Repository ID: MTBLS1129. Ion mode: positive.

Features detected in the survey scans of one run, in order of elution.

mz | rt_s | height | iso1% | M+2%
767.543 | 489 | 3.8e3 | - | -
728.580 | 489 | 3.8e3 | 26 | -
880.580 | 489 | 3.0e3 | 49 | -
463.200 | 489 | 2.6e3 | - | -
719.461 | 489 | 2.5e3 | 45 | -
700.487 | 489 | 1.3e4 | - | -
766.551 | 489 | 1.2e4 | - | -
265.253 | 489 | 1.1e4 | 20 | -
301.076 | 489 | 9.1e3 | 18 | -
768.559 | 489 | 9.0e3 | - | -
833.647 | 489 | 7.6e3 | - | -
896.537 | 489 | 5.8e3 | - | -
876.569 | 489 | 4.8e3 | 59 | -
844.523 | 489 | 3.9e3 | 35 | -
749.528 | 489 | 3.9e3 | - | -
745.480 | 489 | 3.8e3 | - | -
337.104 | 489 | 3.7e3 | - | -
769.486 | 489 | 3.6e3 | - | -
670.420 | 489 | 3.6e3 | - | -
327.225 | 489 | 3.6e3 | - | -
792.581 | 489 | 3.3e3 | - | -
870.528 | 489 | 2.7e3 | - | -
739.520 | 489 | 2.7e3 | - | -
158.964 | 489 | 2.6e3 | - | -
378.211 | 489 | 2.5e3 | - | -
147.933 | 489 | 6.1e3 | - | -
220.023 | 489 | 4.8e3 | - | -
553.313 | 489 | 2.6e3 | - | -
597.339 | 489 | 2.5e3 | - | -
740.527 | 490 | 5.5e3 | 38 | -
158.154 | 490 | 3.2e3 | - | -
913.526 | 490 | 3.1e3 | - | -
494.317 | 490 | 9.9e3 | - | -
774.542 | 490 | 3.5e3 | - | -
548.404 | 490 | 2.4e3 | - | -
703.568 | 491 | 7.1e3 | - | -
681.575 | 491 | 6.0e3 | 56 | -
613.436 | 491 | 7.8e3 | - | -
748.525 | 491 | 7.6e3 | - | -
354.285 | 491 | 7.6e3 | - | -
365.303 | 491 | 5.1e3 | - | -
553.362 | 491 | 2.6e3 | - | -
833.585 | 492 | 5.2e3 | - | -
220.026 | 492 | 4.7e3 | - | -
651.566 | 492 | 6.0e3 | 42 | -
171.148 | 492 | 2.5e3 | - | -
677.567 | 492 | 2.8e3 | - | -
383.203 | 493 | 9.1e3 | - | -
293.283 | 493 | 3.4e3 | - | -
339.346 | 493 | 3.3e3 | - | -
445.336 | 493 | 5.1e3 | - | -
271.154 | 493 | 3.0e3 | - | -
812.613 | 494 | 5.9e3 | - | -
280.098 | 494 | 4.9e3 | - | -
496.376 | 494 | 2.7e3 | - | -
415.213 | 494 | 2.7e3 | - | -
451.316 | 494 | 1.4e4 | 24 | -
719.626 | 494 | 1.2e4 | 45 | 13
217.107 | 494 | 7.9e3 | - | -
512.502 | 494 | 2.5e3 | 38 | -
421.234 | 495 | 3.2e3 | - | -
194.153 | 495 | 1.8e4 | - | -
271.151 | 495 | 2.5e3 | - | -
327.199 | 496 | 2.6e3 | - | -
384.310 | 496 | 3.8e3 | - | -
460.271 | 496 | 3.6e3 | 41 | -
494.564 | 496 | 9.1e3 | 34 | -
230.141 | 496 | 3.4e3 | - | -
762.598 | 497 | 5.0e3 | - | -
336.325 | 497 | 1.8e4 | 21 | -
190.107 | 497 | 3.3e3 | - | -
428.335 | 498 | 9.6e3 | - | -
319.299 | 498 | 2.9e3 | 26 | -
236.070 | 498 | 5.1e3 | - | -
280.098 | 498 | 4.8e3 | - | -
195.156 | 498 | 2.8e3 | - | -
568.427 | 498 | 1.3e4 | 38 | 13
399.250 | 498 | 3.1e3 | - | -
217.104 | 499 | 1.0e4 | - | -
472.363 | 499 | 8.5e3 | - | -
762.586 | 499 | 4.8e3 | - | -
568.566 | 499 | 3.9e3 | 38 | -
640.587 | 499 | 2.8e3 | 36 | -
245.099 | 500 | 2.9e3 | - | -
239.149 | 500 | 2.4e3 | - | -
516.388 | 500 | 5.2e3 | - | -
610.576 | 500 | 4.4e3 | 46 | -
560.414 | 500 | 3.7e3 | - | -
230.138 | 501 | 3.4e3 | - | -
177.113 | 501 | 3.0e3 | - | -
429.319 | 502 | 3.8e3 | - | -
272.156 | 502 | 2.5e3 | - | -
229.139 | 502 | 8.8e3 | - | -
271.151 | 502 | 2.5e3 | - | -
312.090 | 502 | 4.5e3 | 19 | -
341.303 | 502 | 4.6e3 | - | -
445.336 | 503 | 4.4e3 | - | -
812.605 | 503 | 3.6e3 | - | -
633.150 | 503 | 1.8e4 | 50 | 39
371.099 | 503 | 6.5e3 | 31 | 25
355.068 | 503 | 6.2e3 | 30 | -
445.120 | 503 | 3.2e3 | 34 | -
176.117 | 503 | 2.5e3 | - | -
718.540 | 504 | 3.0e3 | - | -
110.071 | 504 | 7.1e3 | - | -
835.601 | 504 | 2.5e3 | - | -
271.158 | 505 | 2.6e3 | - | -
220.023 | 506 | 5.7e3 | - | -
820.612 | 506 | 4.3e3 | - | -
406.266 | 506 | 6.2e3 | - | -
220.026 | 506 | 5.5e3 | - | -
560.414 | 507 | 3.0e3 | - | -
776.587 | 507 | 7.8e3 | 33 | -
781.540 | 507 | 4.1e3 | - | -
732.559 | 508 | 1.7e4 | 35 | -
721.645 | 508 | 3.1e3 | 50 | -
812.605 | 508 | 2.6e3 | - | -
737.515 | 508 | 5.8e3 | 42 | -
247.167 | 508 | 5.4e3 | - | -
152.118 | 508 | 2.4e3 | - | -
567.379 | 509 | 1.7e4 | 29 | 8
522.597 | 509 | 1.3e4 | 36 | -
357.137 | 509 | 8.1e3 | - | -
149.081 | 509 | 5.6e3 | - | -
280.095 | 509 | 4.2e3 | - | -
415.335 | 509 | 4.1e3 | 32 | -
685.433 | 509 | 1.7e4 | - | -
693.490 | 509 | 1.0e4 | 36 | -
607.390 | 509 | 4.9e3 | - | -
593.396 | 509 | 7.7e3 | 32 | 11
441.351 | 510 | 2.8e3 | 41 | -
649.464 | 510 | 1.9e4 | 35 | 8
312.330 | 510 | 8.7e3 | - | -
280.099 | 510 | 7.9e3 | - | -
366.374 | 510 | 5.2e3 | - | -
261.130 | 511 | 8.6e3 | - | -
686.438 | 511 | 7.5e3 | 20 | -
359.241 | 511 | 7.3e3 | - | -
672.540 | 511 | 2.5e3 | - | -
139.097 | 511 | 2.4e3 | - | -
628.515 | 511 | 6.3e3 | - | -
766.540 | 511 | 6.2e3 | - | -
820.520 | 511 | 3.8e3 | - | -
758.560 | 511 | 2.6e3 | - | -
584.486 | 511 | 1.0e4 | 35 | 8
427.304 | 511 | 7.4e3 | - | -
516.384 | 511 | 3.9e3 | - | -
271.151 | 511 | 3.7e3 | - | -
473.360 | 512 | 1.5e4 | 27 | -
540.462 | 512 | 1.1e4 | 33 | 8
512.429 | 512 | 9.3e3 | 30 | -
406.268 | 512 | 5.9e3 | - | -
745.555 | 512 | 2.9e3 | - | -
889.526 | 512 | 5.8e3 | 45 | -
163.098 | 512 | 4.1e3 | - | -
229.142 | 513 | 1.0e4 | - | -
638.605 | 513 | 4.0e3 | 42 | -
384.313 | 514 | 2.5e3 | - | -
230.141 | 514 | 3.3e3 | - | -
280.095 | 514 | 4.0e3 | - | -
217.107 | 515 | 9.4e3 | - | -
236.073 | 515 | 5.5e3 | - | -
164.118 | 515 | 3.2e3 | - | -
190.107 | 515 | 3.0e3 | - | -
371.248 | 515 | 2.9e3 | - | -
429.240 | 515 | 8.7e3 | 24 | 10
121.028 | 515 | 5.1e3 | - | -
167.032 | 515 | 4.2e3 | - | -
436.341 | 515 | 2.4e3 | - | -
149.023 | 516 | 1.5e4 | - | -
261.133 | 516 | 8.1e3 | - | -
217.104 | 517 | 8.9e3 | - | -
280.098 | 517 | 4.1e3 | - | -
190.110 | 517 | 3.0e3 | - | -
872.535 | 518 | 3.6e3 | - | -
406.263 | 519 | 5.3e3 | - | -
425.214 | 519 | 7.3e3 | 20 | -
669.414 | 519 | 4.8e3 | 38 | -
270.279 | 519 | 2.8e3 | - | -
220.026 | 520 | 6.0e3 | - | -
814.570 | 520 | 2.8e3 | 50 | -
347.172 | 520 | 2.8e3 | - | -
306.132 | 520 | 2.6e3 | - | -
459.302 | 520 | 1.3e4 | - | -
217.107 | 520 | 8.6e3 | - | -
504.358 | 520 | 7.5e3 | 30 | -
481.284 | 520 | 5.4e3 | 29 | -
403.239 | 520 | 5.0e3 | 26 | -
347.176 | 520 | 2.6e3 | - | -
788.554 | 520 | 4.4e3 | 44 | -
460.300 | 520 | 3.3e3 | - | -
248.055 | 521 | 4.7e3 | - | -
792.583 | 521 | 3.3e3 | 36 | -
220.023 | 521 | 5.8e3 | - | -
400.305 | 521 | 2.4e3 | - | -
472.363 | 522 | 3.6e3 | - | -
100.076 | 522 | 2.5e3 | - | -
766.569 | 523 | 9.7e3 | 42 | -
190.111 | 523 | 2.5e3 | - | -
550.628 | 524 | 9.1e3 | 40 | 10
